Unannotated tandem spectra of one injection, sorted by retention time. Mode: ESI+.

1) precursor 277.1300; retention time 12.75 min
mz,intensity
115.039,18
129.018,18
133.050,7
157.049,100

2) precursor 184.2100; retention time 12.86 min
mz,intensity
69.045,28
75.027,35
93.037,15
143.063,100
167.099,100
169.079,8

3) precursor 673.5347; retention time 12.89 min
mz,intensity
75.026,100
93.037,25
117.073,41
168.953,4
286.218,8
304.230,22
328.267,8
504.856,5

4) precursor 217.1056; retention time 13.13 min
mz,intensity
111.044,14
155.071,26
173.081,28
217.104,100

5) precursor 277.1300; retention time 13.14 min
mz,intensity
115.039,12
124.098,6
129.018,11
157.049,100

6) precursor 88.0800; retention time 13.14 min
mz,intensity
60.041,21
70.066,100

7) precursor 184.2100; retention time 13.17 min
mz,intensity
69.045,28
75.027,32
93.037,13
143.063,96
167.099,100
169.079,7

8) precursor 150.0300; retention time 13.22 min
mz,intensity
59.050,10
73.065,30
121.029,8
150.026,100

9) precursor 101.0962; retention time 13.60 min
mz,intensity
59.061,100
74.097,42
90.025,10

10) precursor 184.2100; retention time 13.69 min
mz,intensity
69.045,31
75.027,34
93.037,17
143.063,98
167.099,100
169.078,8

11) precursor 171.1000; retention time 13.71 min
mz,intensity
66.084,6
69.071,7
72.045,12
89.071,13
171.099,100

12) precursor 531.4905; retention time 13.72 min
mz,intensity
75.027,12
117.073,6
148.147,6
185.115,13
186.221,100
187.225,10
243.052,6
269.936,6
291.678,9
292.305,7
304.228,8

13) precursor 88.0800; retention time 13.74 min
mz,intensity
60.081,68
70.066,100
72.045,85

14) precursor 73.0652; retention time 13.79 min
mz,intensity
50.638,20
58.546,18
64.365,19
73.065,100

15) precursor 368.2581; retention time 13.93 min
mz,intensity
117.073,5
149.023,6
205.086,6
279.159,7
286.222,5
301.141,8
315.084,4
317.115,15
328.265,87
329.269,20
338.341,49
339.344,7
346.275,100
347.277,27
368.257,66

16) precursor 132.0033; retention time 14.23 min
mz,intensity
78.999,7
88.005,100
89.002,38
97.010,50
98.007,20
98.961,7
100.015,5
113.964,4
115.964,92
117.959,35

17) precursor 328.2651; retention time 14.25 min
mz,intensity
75.027,100
93.037,32
98.984,54
117.073,20
208.883,12
218.868,7
226.893,5
236.877,14
246.863,14
254.889,5
263.876,7
264.872,31
282.884,7
286.219,9
304.230,16

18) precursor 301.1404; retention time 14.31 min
mz,intensity
92.075,4
113.964,7
166.166,5
177.166,4
188.877,11
189.008,8
193.880,6
206.887,96
208.882,34
218.849,5
218.866,35
219.898,20
224.898,42
226.894,24
236.877,100
237.882,8
237.908,34
253.881,6
254.888,40
255.880,8
278.873,7
301.140,23

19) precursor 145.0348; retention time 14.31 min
mz,intensity
62.930,10
67.935,4
78.997,4
81.070,4
85.946,8
100.112,26
103.956,55
104.009,29
121.966,39
122.019,100
126.972,21

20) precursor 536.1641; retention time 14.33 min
mz,intensity
57.946,4
72.919,6
73.047,7
91.058,5
102.009,4
136.875,5
148.816,5
149.045,30
167.055,19
281.050,36
299.061,100
300.066,7
318.794,9
333.889,5
344.976,12
359.022,6
363.792,7
381.803,6

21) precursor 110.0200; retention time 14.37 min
mz,intensity
72.938,20
77.999,7
87.004,100
88.004,8
90.948,7
96.010,15
97.010,7

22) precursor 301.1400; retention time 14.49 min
mz,intensity
112.138,4
113.963,4
161.172,4
197.855,4
206.887,50
208.883,38
218.868,27
219.898,5
224.897,29
226.893,18
236.877,100
237.877,5
237.908,14
239.826,5
254.888,42
265.881,5
301.140,18

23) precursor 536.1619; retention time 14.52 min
mz,intensity
52.912,5
73.047,24
77.938,5
90.023,6
91.057,8
113.934,6
120.155,5
141.050,6
149.045,40
167.055,13
221.084,8
222.086,6
223.064,7
239.097,8
281.051,50
282.053,8
286.242,7
299.060,100
341.015,7
344.975,13
359.324,6
365.928,6
404.292,6
461.102,6
510.599,7

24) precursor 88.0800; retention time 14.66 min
mz,intensity
56.965,10
60.081,20
70.066,100
72.045,89

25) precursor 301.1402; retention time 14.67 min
mz,intensity
60.027,6
69.967,5
105.033,7
109.086,6
190.873,10
206.888,46
208.883,34
218.866,50
224.898,27
226.893,15
236.877,100
237.907,12
251.925,7
254.888,41
261.114,8
301.141,32

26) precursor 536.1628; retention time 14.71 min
mz,intensity
54.947,4
63.931,5
73.047,24
91.058,4
107.845,5
149.044,47
167.055,22
221.084,6
223.064,7
239.095,10
281.050,38
299.060,100
300.063,9
344.975,23
359.026,9

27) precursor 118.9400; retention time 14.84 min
mz,intensity
72.937,6
78.997,14
91.054,100
97.008,8
102.013,14

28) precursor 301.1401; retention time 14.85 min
mz,intensity
62.893,5
132.118,6
188.876,8
206.887,30
208.883,34
218.868,23
224.898,11
236.852,7
236.877,100
237.907,22
254.888,36
301.139,25

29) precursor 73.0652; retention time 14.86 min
mz,intensity
66.977,15
67.679,16
68.577,16
71.252,16
73.065,100

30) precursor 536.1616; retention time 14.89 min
mz,intensity
69.054,5
73.047,13
116.980,5
149.044,64
167.055,9
223.064,10
281.050,50
299.061,100
300.061,12
344.975,8
359.026,9
415.034,9
438.110,7
470.735,8

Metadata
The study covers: Bacteria, Fungi
Acquired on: Q Exactive Plus
Study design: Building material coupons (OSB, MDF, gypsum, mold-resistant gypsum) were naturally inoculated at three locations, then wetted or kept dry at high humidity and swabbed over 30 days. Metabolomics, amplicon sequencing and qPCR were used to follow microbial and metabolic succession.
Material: building material coupon swab
Setting: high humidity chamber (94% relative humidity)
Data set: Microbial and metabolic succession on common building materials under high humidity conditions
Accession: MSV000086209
